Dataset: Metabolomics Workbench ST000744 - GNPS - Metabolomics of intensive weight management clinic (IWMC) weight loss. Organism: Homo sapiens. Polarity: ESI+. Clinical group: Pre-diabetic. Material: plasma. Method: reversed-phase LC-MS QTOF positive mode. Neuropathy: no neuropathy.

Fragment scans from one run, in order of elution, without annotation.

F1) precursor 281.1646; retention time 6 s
281.1655,282
207.0915,177
206.0903,70
205.0878,39
151.0277,999
150.0256,876
149.0226,528
121.0288,43

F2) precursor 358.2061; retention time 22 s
341.1703,999
341.0837,455
323.1597,79
295.1674,61
256.9564,39
235.1094,39
207.1168,33
177.1056,51
147.0593,31
133.0814,110
103.0356,117
89.0575,70
87.0410,34

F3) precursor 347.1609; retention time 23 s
315.1396,155
288.7890,69
287.9443,40
286.9749,35
272.8257,389
270.8301,521
268.8348,45
265.9870,33
265.0698,33
265.0343,65
265.0147,33
264.9230,226
264.7553,137
249.0261,96
248.9540,67
248.7811,213
246.7827,34
234.9148,38
218.9464,89
189.9809,42
188.8281,76
167.9592,30
166.9498,810
136.9399,120
116.8892,156
114.8922,999
112.8950,601

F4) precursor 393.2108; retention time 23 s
310.8499,45
294.9280,55
294.8729,999
292.8753,168
212.9715,103
212.8687,41
138.9379,33
136.9396,149
114.8924,660
112.8953,238

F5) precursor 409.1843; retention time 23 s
409.1844,999
310.9542,12
310.8472,253
308.8490,31
292.8742,10
276.9004,12
268.8313,28
236.9180,9
234.9169,24
212.9705,23
212.8697,60
210.8698,20
138.9375,11
136.9393,43
114.8924,117
112.8954,97

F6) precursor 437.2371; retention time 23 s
377.1159,143
377.0923,219
354.9781,448
354.9270,185
354.8934,268
339.0098,176
338.9930,172
338.8959,398
338.8623,145
336.8949,162
316.9173,131
308.8482,155
296.8818,149
294.8716,491
281.0113,161
278.9101,172
278.8940,269
272.8214,429
264.7497,192
238.9159,197
236.9202,166
191.0069,149
166.9488,219
138.9388,261
136.9397,254
116.8909,306
114.8929,999
112.8955,479

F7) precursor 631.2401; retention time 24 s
631.2426,999
548.9614,129
548.7878,132
533.8278,92
532.8549,137
532.8262,274
532.7980,103
513.2158,217
466.9554,117
450.8115,185
368.9080,97
336.8955,146
334.8926,169
332.8954,99
316.9227,160
302.9460,99
299.1406,412
294.8742,334
292.8770,405
286.9726,113
276.9011,98
270.8278,190
236.9147,159
234.9173,181
138.9376,102
136.9395,193
114.8930,173
112.8960,239

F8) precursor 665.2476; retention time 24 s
665.2549,999
647.2327,124
587.2165,98
582.9186,103
566.9211,251
566.7576,202
529.2140,224
488.8282,114
468.7720,174
443.1426,139
332.8959,226
320.9170,87
318.9186,107
316.9215,240
315.1352,208
315.0977,103
310.8479,153
308.8472,121
300.9485,157
294.8747,270
292.8742,332
234.9135,157
220.9396,109
218.9447,194
138.9410,106
136.9383,223
114.8910,87
112.8937,135

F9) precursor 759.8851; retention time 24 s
759.8846,999
661.9163,229
661.7423,147
579.9046,322
578.9189,119
563.9377,125
563.7735,267
562.7620,135
512.8784,100
497.9058,171
496.9065,216
481.9280,252
480.9222,156
465.7905,110
398.9325,155
332.8974,226
317.9221,166
316.9200,482
310.8496,132
308.8511,169
301.9503,118
300.9449,222
294.8734,131
292.8785,334
234.9168,252
218.9434,210
136.9406,211
112.8942,117

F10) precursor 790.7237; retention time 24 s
790.7127,272
755.0775,33
692.8563,516
692.7612,55
692.5729,50
626.8229,53
610.8493,922
610.7473,36
594.8780,973
528.8516,87
512.8763,805
512.7689,32
496.8955,633
466.7832,35
430.8681,64
414.8977,536
398.9226,165
332.8936,651
320.9194,30
316.9196,999
310.8443,45
308.8484,30
300.9490,102
294.8737,86
292.8704,83
234.9167,402
218.9425,217
136.9401,148

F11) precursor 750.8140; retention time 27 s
750.8157,999
690.9973,51
653.0081,61
652.8445,275
652.8040,55
652.6931,66
594.8732,90
586.8061,60
578.8995,55
570.8322,491
554.8619,202
554.8016,62
554.7071,44
496.9038,93
488.8325,109
472.8583,430
456.8806,96
425.1455,61
390.8501,90
332.8940,74
316.9229,167
308.8517,74
292.8755,522
276.9054,55
234.9170,110
218.9482,55
136.9408,71
112.8953,69

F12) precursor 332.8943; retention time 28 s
332.8938,331
234.9177,804
136.9402,999

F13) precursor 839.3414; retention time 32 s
839.3431,125
453.1671,999
425.1361,501

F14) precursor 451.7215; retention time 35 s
435.2673,30
435.1787,181
434.3318,460
434.3075,60
433.3347,90
417.3127,295
416.3317,372
416.3151,999
415.2867,88
399.3060,58
398.3173,101
392.1547,57
341.2800,187
334.2395,237
323.2811,91
275.2380,72
207.1385,42
179.1441,77
147.1127,35
133.1002,33
121.1017,48

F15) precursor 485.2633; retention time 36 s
485.2624,999
468.3815,10
468.3345,16
468.2965,11
450.3593,16
450.3054,13
449.3684,13
432.3357,10
425.1391,38
425.1189,9
413.3403,10
404.3316,10
284.1799,25
283.1771,23
245.0540,14
239.1378,10
71.0609,299

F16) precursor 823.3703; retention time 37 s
823.3675,429
453.1694,61
437.1939,999
409.1623,277

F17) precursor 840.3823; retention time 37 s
454.1724,999
453.1679,879
426.1411,235
425.1372,260

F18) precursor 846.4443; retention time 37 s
846.4451,213
432.2390,548
415.2122,999
397.2033,39
295.1186,35
281.1391,116
135.0799,48
119.0852,129

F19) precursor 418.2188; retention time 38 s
418.2190,999
401.2091,21
401.1761,12
383.1521,16
236.1549,12
137.0854,22
136.0829,42
135.0785,41
122.0955,16
121.0932,96
120.0889,328
119.0851,344
92.0595,10
91.0540,12

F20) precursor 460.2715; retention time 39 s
460.2689,999
443.2072,323
415.2106,206
309.1447,13
281.1386,33
135.0786,39
129.0531,11
119.0848,229

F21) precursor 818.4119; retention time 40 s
818.4182,341
432.2386,544
415.2120,999
404.2131,127
387.1846,304
281.1384,63
119.0843,89

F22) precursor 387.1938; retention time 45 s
387.1947,999
370.1860,180
331.1313,949
314.1238,125
313.1189,33
275.0685,101
231.0788,59
175.0143,335
105.0693,39

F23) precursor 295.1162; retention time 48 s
295.1181,652
278.1902,52
277.2469,43
277.2170,619
277.1119,85
259.2026,41
249.2180,150
222.1181,102
221.1208,59
221.0816,59
217.1963,46
212.0313,50
191.1829,59
177.1211,57
165.0160,149
161.1294,54
151.0815,86
149.1355,42
133.0638,999
123.1192,47
123.0834,54
119.0842,61
119.0482,55
105.0770,47
105.0684,94
97.0269,49
95.0847,50
91.0559,76

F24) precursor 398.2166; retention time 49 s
381.3032,234
380.2874,50
363.3050,114
363.2889,134
356.9315,48
345.2796,201
264.1275,42
263.1293,83
207.1011,98
200.1213,79
172.1263,45
160.1199,43
157.1105,54
156.0887,32
146.1011,62
141.0639,30
134.0646,122
133.0751,79
133.0627,190
120.0876,511
119.0860,999
101.0653,69
92.0611,41
88.1108,40
69.0389,36

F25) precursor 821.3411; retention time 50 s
453.1683,999
437.1936,436
407.1828,305
407.1403,123

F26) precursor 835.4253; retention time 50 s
835.4152,832
453.1666,39
437.1943,485
421.2195,999
420.1895,36

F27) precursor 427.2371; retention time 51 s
427.2350,999
410.3173,33
409.3269,20
391.3210,28
383.1831,9
373.3186,9
363.3300,13
284.1783,8
283.1737,7
119.0844,16
59.0628,180

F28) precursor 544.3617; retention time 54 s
544.3625,999
527.3957,11
527.3421,7
503.3124,11
488.1149,10
484.1253,8
457.2901,8
438.2069,6
437.1922,9
277.2129,7
185.0755,9
184.0723,17
130.0999,5
129.1029,7
88.1129,151

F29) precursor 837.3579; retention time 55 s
495.2150,74
453.1694,999
438.1953,30
423.1577,662

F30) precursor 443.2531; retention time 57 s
443.2528,999
425.3723,12
425.3461,10
407.3517,37
390.3240,8
389.3420,59
301.1393,9
147.1160,22
119.0851,27
59.0625,266

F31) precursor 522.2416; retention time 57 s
522.2473,378
505.2221,390
449.1496,999
393.0861,357
385.1658,60
337.0234,85
265.1067,43
260.9944,36
105.0698,49

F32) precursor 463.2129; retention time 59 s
463.2112,999
446.3561,11
446.3248,15
446.1280,15
445.3622,7
445.3223,59
433.1856,27
430.0987,25
428.2595,27
427.3324,30
422.1769,74
417.3367,14
410.3058,21
409.3141,20
403.2234,10
403.1880,14
403.1143,49
399.3210,14
381.1061,66
380.9648,10
365.1340,31
359.2045,10
301.2199,12
301.1350,29
257.0367,8
131.0809,8
119.0889,8
59.0624,143

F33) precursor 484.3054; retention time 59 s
484.3065,999
467.3729,439
467.3065,54
449.3631,362
431.3502,528
421.3715,17
413.3435,252
403.3581,266
395.3291,22
389.3413,70
385.3423,25
371.3314,28
327.2033,54
315.2675,20
291.2259,16
279.2310,19
133.0843,20
88.1124,296

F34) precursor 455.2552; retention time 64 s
455.2557,999
437.3492,15
419.3553,18
397.2045,17
263.1288,13
59.0622,331

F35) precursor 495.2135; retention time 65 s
495.2159,999
477.3184,167
437.1883,14
435.1656,46
312.2615,16
185.0759,122
184.0726,439
125.0003,20
105.1105,15
104.1072,58

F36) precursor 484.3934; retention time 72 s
484.3902,818
467.3717,999
466.3160,57
449.3636,516
431.3527,501
421.3694,115
413.3440,211
407.3697,45
403.3575,248
397.1971,53
395.3310,87
389.3384,78
385.3447,52
327.2053,51
291.2354,34
287.2298,34
281.2418,44
279.2384,32
273.2494,36
263.2412,46
184.0699,36
177.1099,37
163.1452,31
133.0832,41
88.1110,112

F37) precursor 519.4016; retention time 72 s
519.4071,999
502.2561,76
501.3994,360
501.3456,43
484.3646,32
484.3351,42
484.3119,32
483.3990,32
483.3812,111
465.3794,94
460.2433,52
459.2760,72
449.1579,66
447.3619,107
437.2000,166
428.2176,95
428.1938,40
419.1856,39
416.2268,44
393.0837,100
389.3483,76
389.3364,48
347.2921,45
323.2710,35
309.2532,34
184.0726,168
119.0896,80
105.0688,49

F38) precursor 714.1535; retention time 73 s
714.1544,929
672.1530,213
672.1248,61
654.1329,999
610.1434,152
610.1227,49
436.1645,81
435.1756,59
318.1203,41
317.1157,48

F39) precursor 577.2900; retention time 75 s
577.2918,999
560.4123,26
560.3788,26
559.4828,26
559.4070,39
559.3669,26
542.3748,19
541.2414,6
520.3174,50
517.2425,25
480.1768,18
455.2014,18
419.1854,11
149.0319,10
135.0794,6
59.0622,93

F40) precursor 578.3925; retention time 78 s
578.3964,187
520.3425,999
502.3323,54
184.0727,117

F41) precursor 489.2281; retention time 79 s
489.2314,999
487.6765,8
472.2780,159
471.3416,21
431.1774,18
429.0235,9
418.3721,26
416.2167,55
416.2001,11
415.2078,10
303.2237,10
296.1295,8
281.1422,33
223.0508,8
135.0819,19
133.0672,8
120.0925,15
120.0835,7
119.0853,42
59.0626,240

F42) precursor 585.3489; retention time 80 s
585.3470,999
583.4536,6
568.4734,10
568.4515,6
568.2850,10
550.4232,25
527.3206,6
527.2882,6
526.2361,72
526.2147,9
525.3752,9
525.3519,6
525.2606,9
525.2516,14
525.2072,12
473.2724,17
415.2168,5
299.1270,9
171.1515,14
133.0610,14
113.0950,27
104.1063,20
59.0619,29

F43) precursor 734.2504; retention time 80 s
734.2561,124
674.2312,219
616.1796,999

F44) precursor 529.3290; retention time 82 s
529.3265,999
527.6411,11
512.4032,35
511.2881,18
494.4088,12
494.3858,29
476.3687,8
470.2092,8
469.1859,13
469.1616,20
440.3544,10
406.3727,7
388.2978,186
387.2882,56
353.2135,7
209.1302,7
200.1518,7
136.1266,6
119.0836,10
59.0624,56

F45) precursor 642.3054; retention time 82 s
642.3113,999
625.5087,9
625.4744,36
598.2828,13
589.4825,44
584.2682,9
582.3823,13
582.2986,138
582.2736,95
582.2535,9
580.4058,17
560.2840,11
544.3631,13
542.3226,17
542.2970,13
526.2623,67
526.2473,48
523.2366,14
523.2190,49
483.2632,12
479.1784,16
477.1731,31
419.3561,11
391.3679,32
364.2148,14
363.2820,10
343.1938,58
104.1065,36

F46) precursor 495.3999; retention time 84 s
495.3987,371
478.3595,37
477.3982,161
477.3338,44
477.2302,53
459.3805,60
454.1606,999
453.1604,136
441.3798,76
437.1747,35
435.1526,35
431.3921,32
267.1613,81
185.0763,46
184.0733,183

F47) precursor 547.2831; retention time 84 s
547.2806,999
530.3768,170
529.3481,155
404.2397,36
185.0759,231
184.0732,925
119.0866,42
104.1059,34
59.0622,91

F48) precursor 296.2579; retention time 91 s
279.1599,191
205.0853,181
149.0228,999

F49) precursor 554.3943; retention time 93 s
554.3959,157
496.3408,999
478.3300,75
184.0726,133

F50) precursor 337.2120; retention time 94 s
337.2137,495
279.0922,59
59.0626,999

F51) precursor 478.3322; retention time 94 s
461.1857,999
460.2936,40
460.2732,127
460.1740,63
443.3471,34
443.2594,41
436.1723,107
433.1461,81
419.2534,116
405.1244,413
377.0964,231
349.0644,42
337.2735,326
321.0283,159
306.2818,57
263.2372,32
230.0064,39
228.9936,91
223.0524,41
183.0436,33
175.0140,30
165.0345,31
147.0182,70
124.9960,69
86.0971,63
